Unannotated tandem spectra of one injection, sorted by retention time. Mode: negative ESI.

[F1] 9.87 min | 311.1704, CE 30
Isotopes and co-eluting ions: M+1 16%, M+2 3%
mz	Relative
311.170	999
183.012	110
174.956	105
146.960	54
136.909	48
292.207	41
179.814	37
115.067	35
103.919	35
53.900	27

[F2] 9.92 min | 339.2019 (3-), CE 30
mz	Relative
339.201	999
146.938	819
102.948	265
190.928	242
90.933	95
91.577	85
103.919	75
91.573	61
581.983	54
442.223	51
142.383	50
128.836	49
189.557	48
106.908	45
113.855	45

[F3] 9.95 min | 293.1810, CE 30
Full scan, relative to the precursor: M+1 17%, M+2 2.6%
mz	Relative
293.180	999
96.959	379
74.980	35
196.906	35

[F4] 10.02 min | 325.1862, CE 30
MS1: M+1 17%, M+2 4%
mz	Relative
325.185	999
183.012	86
178.978	70
268.918	53
134.987	47
146.960	44
250.909	41
103.919	38
190.924	37
210.950	35
206.918	33
210.237	33
82.968	26
95.942	21
62.886	20
61.972	19

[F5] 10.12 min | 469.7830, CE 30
mz	Relative
91.574	999
76.343	273
271.839	245
224.051	234
114.970	230
57.161	191

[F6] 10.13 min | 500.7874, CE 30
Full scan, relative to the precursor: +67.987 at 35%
mz	Relative
91.578	999
91.572	496
406.549	486
92.919	407
170.677	406
113.468	392
78.747	375
55.336	360
111.215	356
75.968	334
67.571	325
64.280	298

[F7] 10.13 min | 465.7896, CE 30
mz	Relative
174.956	999
146.960	287
146.938	252
404.839	105
303.196	103
248.848	103
446.386	100
118.091	90
77.896	78

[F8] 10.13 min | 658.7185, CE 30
mz	Relative
91.577	999
434.721	236
157.611	203
253.262	196
79.751	194
275.744	190
58.504	155

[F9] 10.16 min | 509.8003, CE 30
mz	Relative
117.042	999
106.094	904
83.005	903
107.138	897

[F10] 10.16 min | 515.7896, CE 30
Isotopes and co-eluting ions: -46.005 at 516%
mz	Relative
483.107	999
368.255	675
352.087	672
176.873	592

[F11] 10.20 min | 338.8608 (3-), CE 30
mz	Relative
146.938	999
102.948	410
190.928	291
91.576	141
191.947	82
103.919	74
147.940	74
90.933	72
111.518	49
133.729	48
165.068	47
494.519	47
270.213	46
303.738	45
286.405	45
144.943	45
188.585	40
135.822	39
124.304	39

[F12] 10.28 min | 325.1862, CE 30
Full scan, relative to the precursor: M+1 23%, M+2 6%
mz	Relative
325.186	999
212.879	66
183.012	54
134.987	51
178.978	46
190.923	44
279.853	41
250.909	39
242.794	35
146.960	32
288.304	32
228.962	29
149.936	29
234.069	27
88.933	25

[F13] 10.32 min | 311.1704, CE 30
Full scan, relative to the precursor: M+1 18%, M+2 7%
mz	Relative
311.170	999
174.956	113
146.961	77
183.012	46
218.817	46
178.857	45
158.978	43
103.919	41
196.893	36
119.992	35
80.999	29

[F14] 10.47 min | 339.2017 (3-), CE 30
mz	Relative
339.201	999
146.938	527
190.928	171
102.948	163
91.577	82
134.923	52
425.173	44
90.933	43
103.919	42
358.931	39
174.489	38
111.465	35
307.151	35
79.893	35
74.382	34
81.646	34

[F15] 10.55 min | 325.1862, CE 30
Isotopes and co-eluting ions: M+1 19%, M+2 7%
mz	Relative
325.186	999
178.978	115
183.011	65
134.987	62
136.909	49
268.919	44
250.908	43
296.912	41
174.957	38
193.861	38
217.069	36
97.008	33
77.974	32
55.911	28

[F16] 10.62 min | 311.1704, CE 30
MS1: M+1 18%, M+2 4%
mz	Relative
311.170	999
174.956	108
183.012	95
120.923	58
158.978	49
273.187	43
163.968	39
67.025	38
60.077	37
50.996	32

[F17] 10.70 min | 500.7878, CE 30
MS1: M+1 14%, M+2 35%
mz	Relative
91.578	999
91.571	565
81.957	474
89.326	380
267.156	363
146.516	335
256.667	325
120.431	314
55.220	309
158.334	282
84.485	280
85.283	274
85.428	253
84.151	240
50.526	224

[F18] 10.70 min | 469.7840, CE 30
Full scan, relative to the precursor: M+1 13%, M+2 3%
mz	Relative
271.840	999
107.147	901
254.833	892
174.956	837
186.092	808
97.065	739

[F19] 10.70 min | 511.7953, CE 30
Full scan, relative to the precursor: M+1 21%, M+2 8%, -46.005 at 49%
mz	Relative
102.947	999
146.938	819
190.928	763
231.025	746
354.321	700
81.999	652
114.070	623

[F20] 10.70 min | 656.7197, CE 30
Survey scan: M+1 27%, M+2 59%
mz	Relative
91.577	999
382.009	209
295.442	193
183.227	183
89.742	169
99.600	165
193.400	163
247.411	148
73.556	147
78.230	137
57.488	136

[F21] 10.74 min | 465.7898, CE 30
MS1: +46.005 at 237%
mz	Relative
174.956	999
146.961	197
146.938	183
321.102	126
298.309	123
423.273	121
130.966	116
224.147	115
59.023	89

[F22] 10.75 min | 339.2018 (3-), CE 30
mz	Relative
339.202	999
146.938	703
102.948	311
190.928	247
90.932	85
91.578	77
103.919	77
91.573	57
134.923	42
97.364	39
115.609	33
83.571	33
132.768	32
138.770	32
143.197	32
73.596	29

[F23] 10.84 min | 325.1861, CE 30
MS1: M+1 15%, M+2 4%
mz	Relative
325.185	999
178.977	129
134.987	104
250.908	69
212.879	68
183.012	67
190.923	65
103.919	54
268.920	52
92.919	39
206.917	37
82.096	34
101.066	32
170.997	31
170.060	31
231.995	28
194.870	28
77.029	28
234.914	28

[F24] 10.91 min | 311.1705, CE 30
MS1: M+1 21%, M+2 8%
mz	Relative
311.170	999
174.955	145
183.011	124
146.960	67
103.919	56
235.795	55

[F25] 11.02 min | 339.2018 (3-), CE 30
mz	Relative
339.201	999
146.938	506
190.929	161
102.948	142
91.574	85
103.919	61
90.933	59
147.939	37
236.173	36
314.221	35
192.932	34
278.121	33
259.341	33
574.685	33
284.779	33
305.414	32
142.119	31
103.122	31
192.902	30
90.916	29
216.557	28
106.703	27
154.129	26

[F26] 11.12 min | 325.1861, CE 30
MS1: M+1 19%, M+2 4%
mz	Relative
325.186	999
178.978	118
134.987	90
210.951	65
183.011	62
103.919	59
151.940	57
206.918	53
285.831	43
52.929	34

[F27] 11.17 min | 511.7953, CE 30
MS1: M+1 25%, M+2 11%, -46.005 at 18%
mz	Relative
146.938	999
164.038	929
424.359	810
208.783	789
136.909	779
96.973	766
67.026	619

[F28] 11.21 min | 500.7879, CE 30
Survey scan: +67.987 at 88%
mz	Relative
91.575	999
146.938	330
145.792	238
95.664	228
263.973	220
166.367	216
183.545	209
62.838	199
57.280	197
68.246	193
59.278	191
54.618	190
99.484	190
57.852	180
61.889	179
56.417	178
76.633	175
56.464	161

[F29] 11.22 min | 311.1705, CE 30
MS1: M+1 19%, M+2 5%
mz	Relative
311.170	999
174.956	128
146.960	71
183.012	61
292.080	49
209.098	37
214.856	36

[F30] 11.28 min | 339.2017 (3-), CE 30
mz	Relative
339.201	999
146.938	832
102.948	322
190.928	268
103.919	130
91.573	76
91.578	76
90.933	59
192.933	52
868.340	46
269.325	43
330.548	41
237.923	41
749.317	38
134.923	37
190.620	34
74.488	32
104.497	31

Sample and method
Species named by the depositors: Reticulitermes speratus
Acquired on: Q Exactive
Sample: organism: Reticulitermes speratus; isolate: KF_MT548; tissue: King food
Repository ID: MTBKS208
